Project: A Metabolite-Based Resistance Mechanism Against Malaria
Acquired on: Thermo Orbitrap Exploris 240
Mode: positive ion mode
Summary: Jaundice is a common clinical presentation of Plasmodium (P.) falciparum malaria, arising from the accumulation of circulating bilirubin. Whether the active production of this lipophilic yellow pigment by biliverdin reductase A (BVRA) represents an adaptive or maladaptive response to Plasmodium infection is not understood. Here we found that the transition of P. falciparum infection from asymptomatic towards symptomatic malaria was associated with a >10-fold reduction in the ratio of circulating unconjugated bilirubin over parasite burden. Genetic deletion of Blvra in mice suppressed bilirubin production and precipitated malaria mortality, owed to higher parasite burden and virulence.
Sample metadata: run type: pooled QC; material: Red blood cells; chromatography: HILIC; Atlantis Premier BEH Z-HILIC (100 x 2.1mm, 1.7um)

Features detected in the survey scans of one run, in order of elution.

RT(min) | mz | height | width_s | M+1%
5.07 | 162.1122 | 5.7e4 | 21 | -
5.07 | 132.0930 | 5.5e4 | 11 | -
5.07 | 341.2429 | 5.2e4 | 37 | -
5.09 | 205.1197 | 4.4e5 | 11 | -
5.09 | 748.2729 | 2.8e5 | 17 | -
5.09 | 240.1227 | 1.4e5 | 16 | -
5.09 | 462.3612 | 5.7e4 | 7 | -
5.09 | 745.2749 | 5.4e4 | 10 | -
5.10 | 145.0493 | 1.3e5 | 20 | -
5.10 | 243.1700 | 1.0e5 | 22 | -
5.10 | 100.1118 | 8.0e4 | 4 | -
5.10 | 85.0267 | 7.0e4 | 23 | -
5.10 | 754.2865 | 6.3e4 | 11 | -
5.10 | 181.9879 | 5.5e4 | 30 | -
5.12 | 85.0282 | 1.4e5 | 15 | -
5.13 | 204.1632 | 6.9e4 | 20 | -
5.15 | 92.1100 | 4.8e5 | 4 | -
5.15 | 185.9831 | 3.5e5 | 68 | -
5.15 | 76.0392 | 3.3e5 | 81 | -
5.15 | 158.1173 | 2.8e5 | 19 | 12
5.15 | 275.0531 | 9.3e4 | 16 | -
5.15 | 139.1225 | 7.6e4 | 9 | -
5.15 | 204.0836 | 7.5e4 | 19 | -
5.15 | 132.0808 | 6.3e4 | 10 | -
5.17 | 204.1109 | 1.3e5 | 21 | -
5.17 | 319.1156 | 1.0e5 | 13 | -
5.17 | 204.1375 | 7.3e4 | 18 | -
5.18 | 204.1311 | 3.2e5 | 7 | -
5.18 | 133.0987 | 2.0e5 | 15 | -
5.18 | 461.3578 | 1.6e5 | 26 | -
5.18 | 85.0282 | 1.4e5 | 8 | -
5.18 | 173.1281 | 1.0e5 | 13 | -
5.18 | 407.2381 | 9.7e4 | 8 | -
5.18 | 749.2757 | 7.8e4 | 14 | -
5.18 | 341.0975 | 6.3e4 | 12 | -
5.20 | 172.1329 | 5.2e5 | 14 | -
5.20 | 87.0996 | 3.7e5 | 12 | -
5.20 | 138.1155 | 2.3e5 | 14 | -
5.20 | 234.0266 | 7.7e4 | 17 | -
5.20 | 212.1059 | 5.7e4 | 7 | -
5.20 | 447.2018 | 5.4e4 | 12 | -
5.21 | 79.0210 | 5.4e5 | 23 | -
5.21 | 100.1119 | 9.4e4 | 7 | -
5.21 | 207.1302 | 6.9e4 | 21 | -
5.21 | 86.0983 | 5.8e4 | 6 | -
5.21 | 319.2222 | 5.3e4 | 18 | -
5.23 | 92.1100 | 5.0e5 | 7 | -
5.23 | 184.9853 | 2.2e5 | 70 | -
5.26 | 124.0867 | 2.5e5 | 4 | -
5.26 | 140.0815 | 6.0e4 | 9 | -
5.26 | 209.0914 | 5.1e4 | 17 | -
5.27 | 201.1313 | 9.0e4 | 33 | -
5.27 | 307.0434 | 7.1e4 | 13 | -
5.29 | 706.2184 | 6.0e4 | 6 | -
5.29 | 204.1056 | 5.2e4 | 6 | -
5.34 | 192.1227 | 3.1e5 | 46 | 11
5.35 | 60.0442 | 3.5e5 | 12 | -
5.35 | 101.0707 | 1.8e5 | 7 | -
5.35 | 144.1016 | 1.6e5 | 4 | -
5.35 | 374.3006 | 7.2e4 | 16 | 28
5.35 | 122.0709 | 5.8e4 | 5 | -
5.35 | 87.0914 | 5.8e4 | 4 | -
5.37 | 195.1224 | 3.4e5 | 16 | -
5.37 | 202.1435 | 1.4e5 | 18 | -
5.37 | 159.1489 | 9.5e4 | 13 | -
5.37 | 707.4896 | 6.8e4 | 11 | 43
5.37 | 142.0860 | 6.8e4 | 17 | -
5.40 | 192.1227 | 3.3e5 | 16 | 10
5.43 | 171.1489 | 2.5e5 | 28 | -
5.43 | 166.0859 | 1.6e5 | 21 | -
5.43 | 330.0879 | 7.6e4 | 12 | -
5.44 | 124.0867 | 1.6e5 | 5 | -
5.44 | 81.0445 | 6.2e4 | 6 | -
5.44 | 262.0853 | 5.8e4 | 12 | -
5.46 | 202.1547 | 4.1e5 | 4 | -
5.46 | 98.0710 | 4.0e5 | 5 | -
5.46 | 110.0711 | 6.8e4 | 6 | -
5.46 | 133.0986 | 6.3e4 | 6 | -
5.46 | 87.0914 | 6.1e4 | 6 | -
5.48 | 260.1059 | 6.6e4 | 11 | -
5.48 | 266.1188 | 5.2e4 | 23 | -
5.49 | 122.0710 | 1.7e5 | 16 | -
5.49 | 700.1366 | 5.9e4 | 17 | 45
5.51 | 133.0986 | 1.1e5 | 5 | -
5.52 | 461.3578 | 1.4e5 | 20 | -
5.52 | 309.1181 | 7.3e4 | 26 | -
5.54 | 60.0443 | 2.9e5 | 6 | -
5.54 | 260.1236 | 9.8e4 | 12 | -
5.54 | 243.2791 | 5.6e4 | 32 | -
5.57 | 79.0210 | 3.9e5 | 13 | -
5.57 | 275.0532 | 8.4e4 | 17 | -
5.57 | 139.1224 | 7.1e4 | 22 | -
5.57 | 84.0806 | 5.5e4 | 29 | -
5.57 | 244.0924 | 5.4e4 | 15 | -
5.58 | 92.1100 | 4.7e5 | 11 | -
5.58 | 116.0816 | 8.2e4 | 12 | -
5.60 | 217.1543 | 5.7e4 | 18 | -
5.61 | 222.0950 | 4.2e5 | 14 | 6
5.61 | 747.2698 | 3.2e5 | 19 | 52
5.61 | 134.1059 | 1.8e5 | 15 | -
5.61 | 144.1251 | 5.8e4 | 6 | -
5.63 | 69.0697 | 1.7e5 | 15 | -
5.63 | 175.0863 | 8.1e4 | 13 | -
5.64 | 259.1760 | 5.2e4 | 11 | -
5.66 | 188.1390 | 4.7e5 | 13 | -
5.66 | 145.0986 | 2.7e5 | 17 | -
5.66 | 138.1155 | 1.9e5 | 17 | -
5.66 | 133.0987 | 1.7e5 | 8 | -
5.66 | 203.1580 | 1.6e5 | 19 | -
5.66 | 234.0267 | 7.7e4 | 17 | -
5.66 | 192.0394 | 7.0e4 | 23 | -
5.67 | 122.0710 | 2.0e5 | 9 | -
5.67 | 123.0551 | 1.6e5 | 102 | -
5.67 | 130.0861 | 1.3e5 | 18 | -
5.67 | 319.1157 | 8.0e4 | 18 | -
5.69 | 266.1084 | 7.5e4 | 18 | -
5.69 | 309.1781 | 6.8e4 | 6 | -
5.69 | 447.2553 | 6.7e4 | 13 | -
5.69 | 319.2222 | 5.7e4 | 12 | -
5.71 | 85.0759 | 2.3e5 | 4 | -
5.71 | 101.0707 | 1.4e5 | 4 | -
5.71 | 759.2695 | 9.7e4 | 18 | -
5.72 | 408.2057 | 3.9e5 | 10 | 19
5.72 | 279.1335 | 2.1e5 | 15 | -
5.72 | 267.1270 | 5.6e4 | 13 | -
5.74 | 74.0963 | 5.4e5 | 6 | -
5.74 | 166.0835 | 2.5e5 | 18 | -
5.74 | 144.1254 | 7.7e4 | 5 | -
5.75 | 177.1311 | 3.2e5 | 5 | -
5.75 | 79.0210 | 2.9e5 | 4 | -
5.75 | 186.1121 | 2.2e5 | 5 | -
5.75 | 144.0936 | 1.1e5 | 12 | -
5.77 | 133.1051 | 4.3e5 | 3 | -
5.77 | 111.0914 | 2.8e5 | 31 | -
5.77 | 144.1083 | 1.4e5 | 11 | 13
5.77 | 144.0901 | 7.7e4 | 9 | -
5.77 | 144.0782 | 7.5e4 | 6 | -
5.77 | 144.1097 | 6.2e4 | 20 | -
5.77 | 144.1146 | 5.4e4 | 7 | -
5.78 | 144.1056 | 4.2e5 | 7 | -
5.78 | 144.1069 | 1.8e5 | 8 | -
5.78 | 145.1078 | 1.6e5 | 6 | -
5.78 | 329.2066 | 1.4e5 | 9 | 31
5.78 | 184.0556 | 8.7e4 | 18 | -
5.78 | 144.1109 | 7.4e4 | 10 | -
5.80 | 194.1171 | 2.4e5 | 7 | -
5.81 | 133.1050 | 2.6e5 | 6 | -
5.85 | 104.1068 | 1.2e5 | 61 | -
5.85 | 374.3007 | 6.1e4 | 10 | -
5.86 | 276.1008 | 5.4e5 | 20 | 24
5.86 | 360.1985 | 1.1e5 | 6 | -
5.86 | 274.1217 | 8.8e4 | 20 | -
5.86 | 178.0860 | 7.9e4 | 9 | -
5.88 | 194.1173 | 3.0e5 | 17 | -
5.88 | 159.0914 | 1.2e5 | 11 | 14
5.88 | 233.0783 | 6.6e4 | 64 | -
5.89 | 111.0915 | 4.1e5 | 7 | -
5.89 | 195.1224 | 3.0e5 | 22 | 13
5.91 | 339.1462 | 6.3e4 | 18 | -
5.91 | 76.0755 | 5.6e4 | 10 | -
5.92 | 118.0825 | 2.3e5 | 6 | -
5.92 | 361.2189 | 1.2e5 | 17 | 18
5.94 | 76.0391 | 2.0e5 | 54 | -
5.94 | 118.0821 | 1.5e5 | 7 | -
5.94 | 118.0804 | 1.1e5 | 9 | -
5.94 | 636.3342 | 5.5e4 | 7 | -
5.95 | 118.0831 | 4.6e5 | 5 | -
5.95 | 111.0915 | 4.1e5 | 4 | -
5.95 | 85.0758 | 3.6e5 | 4 | -
5.95 | 119.0838 | 2.0e5 | 5 | -
5.95 | 261.1805 | 1.8e5 | 10 | 17
5.95 | 164.1279 | 1.5e5 | 14 | -
5.95 | 520.2506 | 7.4e4 | 10 | 25
5.95 | 87.0915 | 6.4e4 | 7 | -
5.95 | 160.1329 | 6.1e4 | 17 | -
5.95 | 471.1957 | 6.0e4 | 12 | -
5.95 | 433.2398 | 5.9e4 | 13 | 30
5.97 | 162.1234 | 2.9e5 | 8 | -
5.97 | 140.0680 | 2.1e5 | 18 | -
5.97 | 226.1434 | 6.4e4 | 12 | -
6.00 | 184.9852 | 3.0e5 | 45 | 9
6.02 | 130.1588 | 3.0e5 | 20 | -
6.02 | 118.0779 | 1.3e5 | 6 | -
6.02 | 146.0922 | 1.3e5 | 19 | -
6.02 | 158.0399 | 5.9e4 | 18 | -
6.03 | 114.0660 | 1.8e5 | 29 | -
6.05 | 118.0810 | 2.3e5 | 10 | -
6.05 | 508.0020 | 5.1e4 | 60 | -
6.06 | 338.1430 | 5.1e5 | 19 | -
6.06 | 83.0602 | 2.0e5 | 11 | -
6.06 | 90.0547 | 2.0e5 | 149 | -
6.06 | 299.1345 | 1.8e5 | 17 | -
6.08 | 346.2331 | 1.6e5 | 15 | 19
6.09 | 119.0829 | 4.0e5 | 13 | -
6.09 | 171.1489 | 2.4e5 | 7 | -
6.09 | 189.1311 | 2.0e5 | 5 | -
6.09 | 257.1468 | 1.6e5 | 12 | 13
6.09 | 273.1207 | 1.1e5 | 9 | -
6.12 | 184.9852 | 2.9e5 | 6 | -
6.12 | 88.0755 | 1.5e5 | 143 | -
